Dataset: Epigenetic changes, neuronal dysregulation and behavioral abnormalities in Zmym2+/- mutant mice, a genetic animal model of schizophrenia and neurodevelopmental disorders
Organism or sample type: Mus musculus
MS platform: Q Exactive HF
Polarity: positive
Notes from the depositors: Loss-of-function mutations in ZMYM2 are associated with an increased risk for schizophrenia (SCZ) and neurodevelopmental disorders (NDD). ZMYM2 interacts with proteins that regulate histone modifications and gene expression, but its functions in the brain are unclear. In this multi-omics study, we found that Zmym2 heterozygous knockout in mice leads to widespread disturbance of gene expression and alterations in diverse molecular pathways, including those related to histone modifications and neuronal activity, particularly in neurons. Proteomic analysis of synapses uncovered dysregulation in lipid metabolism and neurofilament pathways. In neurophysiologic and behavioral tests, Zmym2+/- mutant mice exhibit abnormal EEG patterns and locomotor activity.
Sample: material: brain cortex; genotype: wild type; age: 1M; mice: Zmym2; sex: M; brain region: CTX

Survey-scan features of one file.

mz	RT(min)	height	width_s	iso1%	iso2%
233.059	3.45	3.0e5	17	-	-
196.170	3.46	1.2e6	2	-	-
123.092	3.46	6.1e5	5	-	-
100.076	3.47	2.5e6	3	-	-
266.104	3.50	7.1e5	5	-	-
246.114	3.50	2.7e5	11	9	-
343.094	3.51	2.8e5	9	-	-
165.112	3.54	7.7e5	4	-	-
223.154	3.55	2.5e6	7	-	-
266.104	3.55	6.2e5	2	-	-
266.104	3.56	5.8e5	3	-	-
192.069	3.57	5.3e5	11	9	-
250.988	3.57	4.5e5	24	-	-
208.064	3.57	4.4e5	11	8	-
223.154	3.57	2.8e6	2	-	-
123.092	3.57	6.3e5	4	-	-
86.060	3.58	3.0e5	38	-	-
100.076	3.58	2.6e6	6	-	-
196.170	3.58	1.3e6	6	-	-
125.071	3.59	1.1e6	19	-	-
224.158	3.59	3.1e5	20	-	-
114.092	3.60	4.2e5	4	-	-
196.170	3.62	1.2e6	10	-	-
195.088	3.62	5.0e5	28	-	-
100.076	3.62	2.5e6	2	-	-
89.060	3.62	3.1e5	18	5	-
205.065	3.62	3.0e5	16	-	-
198.186	3.63	2.2e6	17	-	-
165.112	3.63	1.4e6	7	-	-
123.092	3.63	6.1e5	10	-	-
257.223	3.64	4.7e5	14	17	-
100.076	3.65	2.4e6	3	-	-
124.087	3.68	3.2e6	1	-	-
113.035	3.68	1.6e6	3	-	-
124.087	3.69	3.0e6	2	-	-
100.076	3.69	2.1e6	2	-	-
182.139	3.72	4.0e5	17	-	-
153.041	3.73	1.8e6	2	-	-
165.112	3.73	1.5e6	9	7	-
166.098	3.73	6.6e5	12	-	-
114.092	3.74	9.7e5	13	7	-
159.052	3.76	6.9e5	15	-	-
100.076	3.77	2.5e6	6	-	-
335.148	3.78	3.6e5	12	-	-
210.115	3.82	7.3e5	5	-	-
247.093	3.82	5.5e5	13	-	-
336.144	3.82	4.6e5	12	-	-
123.056	3.82	1.7e6	1	-	-
100.076	3.82	2.4e6	2	-	-
123.092	3.83	6.1e5	6	-	-
281.196	3.84	3.4e5	18	-	-
154.044	3.85	7.1e5	5	-	-
100.076	3.86	2.4e6	3	-	-
115.051	3.86	4.1e5	14	-	-
210.115	3.86	1.1e6	3	-	-
444.057	3.89	2.9e5	12	-	-
198.186	3.89	1.8e6	1	-	-
709.073	3.89	3.1e5	13	-	-
407.169	3.89	2.6e5	8	-	-
193.088	3.89	8.8e5	6	8	-
410.181	3.89	3.9e5	6	-	-
209.118	3.90	4.0e5	6	-	-
414.121	3.91	7.9e5	4	-	-
338.050	3.91	5.1e5	14	-	-
409.184	3.91	3.6e5	6	-	-
132.102	3.91	3.0e5	22	-	-
236.111	3.92	4.4e5	13	-	-
408.165	3.92	3.5e5	6	-	-
210.115	3.92	1.4e6	4	-	-
713.067	3.92	7.1e5	12	-	-
717.061	3.92	4.4e5	9	-	-
314.088	3.92	1.1e6	5	-	-
307.135	3.92	1.0e6	6	8	21
309.151	3.92	1.0e6	5	8	19
711.070	3.92	6.2e5	12	-	-
313.092	3.92	5.1e5	6	-	-
207.103	3.92	4.8e5	6	-	-
336.053	3.92	2.8e5	15	-	-
499.057	3.92	2.6e5	6	-	-
310.148	3.93	1.8e6	6	-	-
208.099	3.93	1.7e6	6	7	-
715.064	3.93	5.4e5	13	-	-
149.075	3.93	5.0e5	12	-	-
104.071	3.93	3.1e5	23	-	-
308.132	3.93	2.1e6	6	10	-
206.103	3.93	6.5e5	9	11	-
413.125	3.93	5.8e5	4	-	-
340.047	3.93	4.5e5	14	-	-
293.121	3.93	4.1e5	6	-	-
399.347	3.93	3.8e5	6	32	-
209.139	3.94	2.8e6	2	-	-
100.076	3.94	2.4e6	6	-	-
275.106	3.94	3.6e5	14	-	-
446.054	3.94	3.2e5	12	-	-
154.038	3.94	3.1e5	7	-	-
266.104	3.94	4.6e5	5	-	-
125.091	3.95	5.4e5	47	-	-
176.056	3.95	3.7e5	4	-	-
233.059	3.95	2.9e5	7	-	-
206.066	3.95	2.6e5	6	-	-
279.137	3.96	3.8e5	5	-	-
205.064	3.96	3.6e5	4	-	-
78.034	3.96	2.9e5	5	-	-
80.050	3.97	8.6e5	5	-	-
631.123	3.98	5.9e5	4	33	-
175.023	3.98	3.2e5	3	-	-
119.061	3.99	3.7e5	11	-	-
122.670	3.99	2.7e5	9	-	-
145.170	3.99	3.0e5	43	-	-
79.042	3.99	1.1e6	8	-	-
80.050	3.99	8.7e5	1	-	-
215.093	4.00	8.2e5	3	-	-
125.062	4.01	1.2e6	11	-	-
123.443	4.01	2.8e5	10	-	-
80.050	4.01	9.3e5	4	-	-
206.139	4.03	1.3e6	11	-	-
137.046	4.04	3.7e5	2	-	-
125.071	4.05	1.4e6	24	-	-
168.123	4.06	2.0e6	6	-	-
166.098	4.07	1.0e6	20	-	-
191.049	4.07	8.1e5	2	-	-
210.142	4.07	4.6e5	12	-	-
198.186	4.08	2.3e6	12	-	-
158.081	4.08	1.7e6	3	-	-
166.098	4.09	1.3e6	1	-	-
191.049	4.10	1.2e6	2	-	-
133.086	4.10	8.3e5	10	-	-
112.057	4.10	2.7e5	9	-	-
89.060	4.10	1.2e6	7	-	-
159.083	4.10	6.1e5	9	-	-
173.079	4.10	5.0e5	8	-	-
223.989	4.10	4.5e5	5	-	-
196.155	4.10	3.2e5	7	-	-
100.076	4.11	2.7e6	1	-	-
166.098	4.11	1.3e6	1	-	-
195.088	4.11	5.2e5	16	-	-
168.123	4.11	2.5e6	6	-	-
158.081	4.11	2.0e6	2	8	-
196.170	4.11	1.4e6	22	-	-
158.081	4.12	1.9e6	2	-	-
100.076	4.14	2.7e6	2	-	-
191.049	4.15	1.7e6	8	6	5
166.098	4.15	1.4e6	3	10	-
89.060	4.15	8.0e5	2	-	-
100.076	4.17	2.6e6	2	-	-
195.088	4.18	4.4e5	1	-	-
207.124	4.18	2.7e5	15	-	-
250.094	4.19	1.7e6	9	-	-
114.092	4.19	3.0e5	3	-	-
195.088	4.20	4.3e5	2	-	-
126.092	4.20	3.1e5	1	-	-
166.098	4.22	1.5e6	10	-	-
196.170	4.22	1.3e6	7	-	-
267.180	4.22	1.2e6	11	12	-
284.207	4.22	4.8e5	11	15	-
198.186	4.23	2.3e6	10	-	-
125.071	4.23	1.9e6	10	-	-
223.989	4.23	4.8e5	36	-	-
121.040	4.24	1.5e6	7	-	-
204.087	4.24	7.9e5	6	-	-
123.053	4.25	3.4e5	2	-	-
124.059	4.26	2.3e6	1	-	-
204.087	4.26	9.7e5	1	-	-
147.077	4.26	4.4e5	6	9	-
141.999	4.26	3.3e5	11	-	-
114.092	4.26	3.2e5	31	-	-
125.071	4.26	2.0e6	5	-	-
176.056	4.26	7.5e5	1	-	-
226.069	4.26	3.9e5	7	8	-
191.049	4.27	1.1e6	3	-	-
86.060	4.27	6.4e5	14	-	-
155.082	4.27	2.9e5	21	-	-
342.249	4.27	2.9e5	10	-	-
133.061	4.27	3.8e5	7	-	-
204.087	4.28	1.1e6	4	9	-
144.066	4.28	7.4e5	11	7	-
198.038	4.28	6.8e5	1	-	-
88.039	4.28	3.6e5	1	-	-
177.059	4.29	6.1e5	1	-	-
130.050	4.30	7.1e5	2	-	-
158.027	4.30	5.1e5	15	-	-
115.051	4.30	2.8e5	8	-	-
151.097	4.31	4.0e5	10	-	-
104.071	4.31	3.9e5	7	-	-
100.076	4.32	2.7e6	10	-	-
198.185	4.32	2.1e6	2	-	-
361.274	4.32	1.1e6	4	28	-
116.035	4.32	1.0e6	1	-	-
159.048	4.32	1.0e6	1	-	-
130.050	4.33	3.0e6	2	-	-
196.170	4.33	1.3e6	14	-	-
206.103	4.33	4.8e5	8	-	-
176.051	4.33	6.8e5	3	-	-
70.029	4.33	5.0e5	2	-	-
166.098	4.34	1.2e6	2	-	-
191.049	4.34	8.6e5	6	-	-
214.011	4.35	1.3e6	2	-	-
212.149	4.35	8.7e5	3	-	-
70.029	4.35	6.3e5	1	-	-
199.041	4.35	1.5e6	2	-	-
